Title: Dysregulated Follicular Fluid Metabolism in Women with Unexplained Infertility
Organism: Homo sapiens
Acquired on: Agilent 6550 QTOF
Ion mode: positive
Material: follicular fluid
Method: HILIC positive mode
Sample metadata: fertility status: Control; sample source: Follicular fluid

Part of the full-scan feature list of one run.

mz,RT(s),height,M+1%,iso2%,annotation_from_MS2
235.058,113,1.5e4,-,-,
368.276,116,3.6e4,21,-,
158.152,120,1.2e4,-,-,
566.423,122,1.9e4,-,-,
344.276,122,1.4e4,18,-,
876.676,126,4.5e4,-,-,PC O-44:6; C52H94NO7P [M+H]+
848.644,126,2.9e4,-,-,PC O-42:6; C50H90NO7P [M+H]+
818.599,126,2.8e4,48,-,
874.659,126,1.2e4,-,-,
810.595,129,1.3e6,47,-,C46H84NO8P [M+H]+
794.600,129,2.6e5,43,-,PC O-38:5; C46H84NO7P [M+H]+
834.595,129,2.6e5,48,-,
766.569,129,1.9e5,43,-,PC O-36:5; C44H80NO7P [M+H]+
796.613,129,1.4e5,40,-,
836.608,129,1.1e5,40,-,
792.583,129,7.3e4,42,-,
832.576,129,6.1e4,45,-,
838.623,129,4.7e4,-,-,
820.613,129,4.6e4,45,-,
878.691,129,4.1e4,47,24,PC O-44:5; C52H96NO7P [M+H]+
822.628,129,3.8e4,-,-,
824.643,129,2.8e4,42,-,
850.659,129,2.6e4,51,-,
852.674,129,1.8e4,48,-,
782.564,131,1.8e6,46,-,
806.565,131,6.9e5,52,-,C46H80NO8P [M+H]+
808.579,131,4.7e5,40,-,
768.584,131,2.3e5,43,-,C44H83NO7P+
786.596,138,1.7e6,43,19,
784.579,138,1.1e6,43,-,
184.072,138,1.1e5,6,-,C5H15NO4P+
742.568,138,8.4e4,41,-,PC O-34:3; C42H80NO7P [M+H]+
773.610,138,1.2e4,74,-,
758.565,142,3.6e6,44,-,PC 34:2; C42H80NO8P [M+H]+
744.583,142,7.2e4,40,-,
756.547,142,3.4e4,44,-,
746.598,144,4.1e4,37,13,
732.547,144,2.4e4,40,-,
718.569,144,1.4e4,49,-,
816.623,144,1.0e4,39,-,
730.532,144,9.5e3,49,-,
734.564,147,1.0e5,39,9,
720.582,147,1.6e4,40,12,
121.038,147,1.4e4,-,-,
526.373,154,4.1e4,-,-,
871.620,158,9.5e3,55,-,
991.664,161,3.2e4,53,15,
577.477,164,6.0e4,36,23,
575.462,164,5.5e4,35,-,
559.467,164,3.3e4,35,-,
557.451,164,3.0e4,36,-,
279.229,164,2.8e4,-,-,
708.545,164,2.2e4,44,-,
710.560,164,2.2e4,40,-,
688.512,164,2.1e4,-,-,
595.487,164,1.5e4,-,-,
561.481,164,1.5e4,-,-,
706.531,164,1.3e4,38,-,
619.484,164,1.3e4,40,-,
617.469,164,1.2e4,41,-,
573.445,164,1.0e4,-,-,
519.398,164,1.0e4,-,-,
281.244,164,1.0e4,-,-,
593.471,164,9.8e3,50,-,
114.065,167,7.1e5,4,-,
528.265,170,1.7e4,37,-,
776.506,170,1.6e4,-,-,
524.368,175,9.8e5,27,-,LPC 18:0; C26H54NO7P [M+H]+
520.337,175,8.7e5,27,-,LPC 18:2; C26H50NO7P [M+H]+
522.352,175,4.8e5,24,-,LPC 18:1; C26H52NO7P [M+H]+
478.325,175,2.9e4,-,-,
510.352,175,2.7e4,30,-,
496.337,178,4.8e6,25,4,LPC 16:0; C24H50NO7P [M+H]+
510.382,178,1.1e4,-,-,
776.569,178,1.0e4,44,-,
494.320,180,5.7e4,29,-,
585.369,180,2.5e4,30,-,
663.448,187,6.5e4,-,-,
482.356,187,5.3e4,25,5,
518.318,194,2.3e5,22,-,C24H50NNaO7P+
426.354,194,3.7e4,25,-,
482.321,194,1.6e4,-,-,
160.131,194,1.1e4,-,-,
424.339,197,5.6e4,25,-,
468.304,197,3.6e4,-,-,LPC 14:0; C22H46NO7P [M+H]+
459.244,197,1.2e4,36,-,
542.317,200,3.8e4,27,-,
400.338,200,3.3e4,25,-,
398.323,200,2.6e4,27,-,
690.395,204,2.8e4,37,13,
396.307,204,2.6e4,25,-,
394.291,204,1.7e4,26,-,
370.292,209,9.5e4,21,-,
293.241,209,5.9e4,-,-,
372.307,209,1.6e4,23,-,
368.277,213,9.6e4,20,-,
140.117,220,1.4e4,-,-,
204.067,220,1.2e4,-,-,
721.500,220,1.2e4,-,-,
235.059,223,8.5e4,11,4,
